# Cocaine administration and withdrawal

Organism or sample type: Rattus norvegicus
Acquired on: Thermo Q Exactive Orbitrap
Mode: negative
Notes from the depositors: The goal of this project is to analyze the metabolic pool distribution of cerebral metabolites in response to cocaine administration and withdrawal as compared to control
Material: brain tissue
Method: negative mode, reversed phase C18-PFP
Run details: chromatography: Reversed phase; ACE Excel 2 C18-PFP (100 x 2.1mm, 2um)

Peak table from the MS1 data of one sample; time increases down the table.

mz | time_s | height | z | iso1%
249.1 | 64 | 1.3e4 | 1 | 29
342.1 | 64 | 1.2e4 | - | -
296.9 | 64 | 1.0e4 | 1 | 22
340.8 | 64 | 9.6e3 | - | -
447.9 | 64 | 8.5e3 | - | -
817.0 | 65 | 2.4e4 | 1 | 29
299.2 | 65 | 1.7e4 | - | -
310.1 | 65 | 7.6e3 | - | -
303.1 | 65 | 2.8e4 | 1 | 15
196.0 | 65 | 1.7e4 | - | -
302.4 | 65 | 1.5e4 | - | -
345.1 | 65 | 1.1e4 | 1 | 24
154.1 | 65 | 9.7e3 | - | -
195.1 | 65 | 6.4e3 | - | -
318.2 | 65 | 5.8e3 | 1 | 23
631.1 | 65 | 3.1e4 | 1 | 31
230.1 | 65 | 1.5e4 | 1 | 27
262.1 | 65 | 1.4e4 | - | -
259.2 | 65 | 9.5e3 | 1 | 19
628.1 | 65 | 8.7e3 | 1 | 25
197.1 | 65 | 7.1e3 | - | -
926.3 | 65 | 7.0e3 | 1 | 38
729.2 | 65 | 6.7e3 | 1 | 31
505.1 | 65 | 6.6e3 | 1 | 35
977.1 | 66 | 1.3e4 | - | -
872.9 | 67 | 1.9e4 | 1 | 26
767.1 | 67 | 1.2e4 | 1 | 46
217.0 | 67 | 1.1e4 | - | -
405.2 | 67 | 1.0e4 | 1 | 23
145.0 | 67 | 9.6e3 | - | -
271.1 | 67 | 1.6e4 | - | -
253.1 | 68 | 3.7e4 | - | -
121.0 | 68 | 2.7e4 | - | -
242.1 | 68 | 8.8e3 | 1 | 19
507.1 | 68 | 7.0e3 | 1 | 33
366.8 | 68 | 6.6e3 | - | -
254.1 | 69 | 1.7e4 | - | -
849.1 | 69 | 6.7e3 | 1 | 33
865.0 | 69 | 6.2e3 | - | -
299.1 | 71 | 3.4e4 | 1 | 14
309.2 | 71 | 5.8e3 | 1 | 29
355.2 | 72 | 1.4e4 | 1 | 27
702.0 | 72 | 8.7e3 | 1 | 34
632.1 | 72 | 1.3e4 | 1 | 34
286.0 | 72 | 1.3e4 | - | -
665.2 | 72 | 1.2e4 | 1 | 23
996.0 | 72 | 1.1e4 | - | -
413.2 | 73 | 1.9e4 | 1 | 20
233.1 | 73 | 1.4e4 | 1 | 14
322.2 | 73 | 7.1e3 | 1 | 25
577.3 | 73 | 3.3e4 | 1 | 23
276.1 | 73 | 2.6e4 | - | -
553.0 | 73 | 7.4e3 | 1 | 36
187.1 | 74 | 7.1e3 | - | -
963.0 | 74 | 3.1e4 | 1 | 39
925.2 | 74 | 1.5e4 | - | -
359.2 | 74 | 1.1e4 | 1 | 28
135.0 | 75 | 3.4e4 | 1 | 7
996.0 | 75 | 2.3e4 | 1 | 37
216.1 | 75 | 1.0e4 | 1 | 24
180.0 | 76 | 3.1e4 | 1 | 13
494.8 | 78 | 1.6e4 | 1 | 29
235.0 | 78 | 9.2e3 | - | -
930.2 | 78 | 5.7e3 | - | -
358.1 | 78 | 1.3e4 | - | -
191.1 | 78 | 7.1e3 | - | -
329.2 | 78 | 6.5e3 | - | -
190.1 | 78 | 5.9e3 | - | -
236.1 | 79 | 2.7e4 | 1 | 22
206.1 | 79 | 1.9e4 | - | -
929.1 | 79 | 1.0e4 | - | -
277.2 | 79 | 7.0e3 | - | -
288.0 | 79 | 5.9e3 | - | -
494.2 | 80 | 3.3e4 | - | -
993.2 | 80 | 1.6e4 | - | -
461.3 | 80 | 1.6e4 | 1 | 14
230.2 | 80 | 1.0e4 | - | -
396.2 | 80 | 7.9e3 | - | -
243.2 | 81 | 1.6e4 | 1 | 28
335.1 | 81 | 1.5e4 | 1 | 18
413.2 | 81 | 6.0e3 | - | -
575.1 | 81 | 3.2e4 | 1 | 15
575.4 | 82 | 2.9e4 | - | -
398.2 | 82 | 2.0e4 | - | -
215.1 | 82 | 1.1e4 | - | -
137.0 | 82 | 1.1e4 | - | -
504.2 | 82 | 9.1e3 | 1 | 28
280.2 | 82 | 6.4e3 | - | -
275.2 | 82 | 6.2e3 | - | -
273.1 | 82 | 2.3e4 | - | -
499.3 | 82 | 1.1e4 | - | -
656.3 | 83 | 3.7e4 | 1 | 28
433.3 | 83 | 6.0e3 | - | -
364.2 | 83 | 5.9e3 | 1 | 26
385.2 | 83 | 2.9e4 | 1 | 24
841.3 | 83 | 2.2e4 | - | -
760.3 | 83 | 1.3e4 | - | -
329.1 | 83 | 1.0e4 | - | -
379.2 | 83 | 6.9e3 | - | -
883.9 | 83 | 1.8e4 | - | -
901.5 | 83 | 1.6e4 | 1 | 47
929.9 | 83 | 7.9e3 | 1 | 74
922.9 | 83 | 7.2e3 | - | -
399.2 | 83 | 6.5e3 | - | -
224.1 | 84 | 2.0e4 | 1 | 22
922.3 | 84 | 1.8e4 | 1 | 28
503.1 | 84 | 1.1e4 | - | -
581.3 | 84 | 9.9e3 | - | -
148.1 | 84 | 7.7e3 | - | -
401.2 | 84 | 2.7e4 | - | -
274.1 | 84 | 2.6e4 | 1 | 10
358.2 | 84 | 1.9e4 | - | -
188.1 | 84 | 1.7e4 | 1 | 17
662.0 | 84 | 1.1e4 | 1 | 42
116.1 | 84 | 7.0e3 | - | -
623.0 | 84 | 6.1e3 | - | -
266.2 | 85 | 1.2e4 | - | -
194.1 | 85 | 3.2e4 | - | -
521.4 | 85 | 3.0e4 | - | -
195.1 | 85 | 7.8e3 | - | -
481.0 | 86 | 9.1e3 | 1 | 43
473.2 | 86 | 6.2e3 | - | -
155.1 | 86 | 2.2e4 | - | -
344.1 | 86 | 1.9e4 | 1 | 26
440.3 | 86 | 1.6e4 | - | -
276.1 | 86 | 1.1e4 | - | -
546.3 | 86 | 9.9e3 | - | -
520.0 | 86 | 9.2e3 | - | -
370.2 | 86 | 8.2e3 | - | -
281.2 | 86 | 8.2e3 | - | -
384.3 | 86 | 8.0e3 | - | -
302.9 | 86 | 7.6e3 | - | -
149.0 | 86 | 6.0e3 | - | -
399.1 | 86 | 5.9e3 | - | -
374.1 | 86 | 3.2e4 | - | -
329.1 | 86 | 3.2e4 | 1 | 17
424.1 | 86 | 1.4e4 | 1 | 17
341.2 | 86 | 9.9e3 | - | -
306.1 | 86 | 7.4e3 | - | -
179.0 | 87 | 2.8e4 | 1 | 13
423.0 | 87 | 2.3e4 | - | -
417.0 | 87 | 6.9e3 | - | -
173.2 | 87 | 6.0e3 | - | -
381.2 | 87 | 2.4e4 | 1 | 24
461.3 | 87 | 2.2e4 | - | -
404.2 | 87 | 1.3e4 | - | -
725.9 | 87 | 9.6e3 | 1 | 32
342.1 | 87 | 7.4e3 | - | -
436.4 | 88 | 2.8e4 | - | -
310.1 | 88 | 2.6e4 | 1 | 17
528.9 | 88 | 9.7e3 | - | -
563.0 | 88 | 6.8e3 | - | -
937.3 | 88 | 5.9e3 | - | -
380.2 | 88 | 2.7e4 | - | -
476.0 | 88 | 2.3e4 | 1 | 44
116.1 | 88 | 1.3e4 | - | -
146.1 | 88 | 1.1e4 | - | -
302.1 | 88 | 9.5e3 | - | -
316.1 | 88 | 8.3e3 | - | -
593.0 | 88 | 7.2e3 | - | -
88.0 | 88 | 6.1e3 | - | -
476.2 | 89 | 3.7e4 | 1 | 28
231.3 | 89 | 1.3e4 | - | -
160.1 | 89 | 8.7e3 | - | -
422.3 | 89 | 7.9e3 | - | -
125.0 | 89 | 6.7e3 | - | -
371.2 | 89 | 5.9e3 | - | -
454.2 | 89 | 2.2e4 | 1 | 29
290.1 | 89 | 1.4e4 | - | -
642.0 | 89 | 7.2e3 | 1 | 28
769.1 | 89 | 9.8e3 | 1 | 37
201.1 | 89 | 8.2e3 | - | -
490.5 | 89 | 6.6e3 | - | -
317.2 | 89 | 6.3e3 | - | -
494.8 | 90 | 2.6e4 | 1 | 36
236.1 | 90 | 2.1e4 | 1 | 20
453.2 | 90 | 1.5e4 | - | -
224.1 | 90 | 1.2e4 | - | -
272.2 | 90 | 8.5e3 | - | -
506.2 | 90 | 7.9e3 | 1 | 45
469.7 | 90 | 7.4e3 | - | -
394.1 | 90 | 6.3e3 | - | -
118.0 | 90 | 5.7e3 | - | -
244.1 | 90 | 1.3e4 | - | -
221.2 | 91 | 2.8e4 | 1 | 8
465.1 | 91 | 1.4e4 | 1 | 35
440.2 | 91 | 9.9e3 | 1 | 32
540.9 | 91 | 9.9e3 | 1 | 41
256.2 | 91 | 6.7e3 | - | -
324.2 | 91 | 2.9e4 | 1 | 15
350.1 | 91 | 2.1e4 | 1 | 19
219.1 | 91 | 1.4e4 | - | -
289.2 | 91 | 1.2e4 | - | -
166.2 | 91 | 5.9e3 | - | -
167.0 | 92 | 3.4e4 | 1 | 18
419.3 | 92 | 1.6e4 | - | -
301.2 | 92 | 1.1e4 | - | -
475.2 | 92 | 7.6e3 | - | -
400.1 | 92 | 6.8e3 | - | -
700.2 | 92 | 6.5e3 | 1 | 32
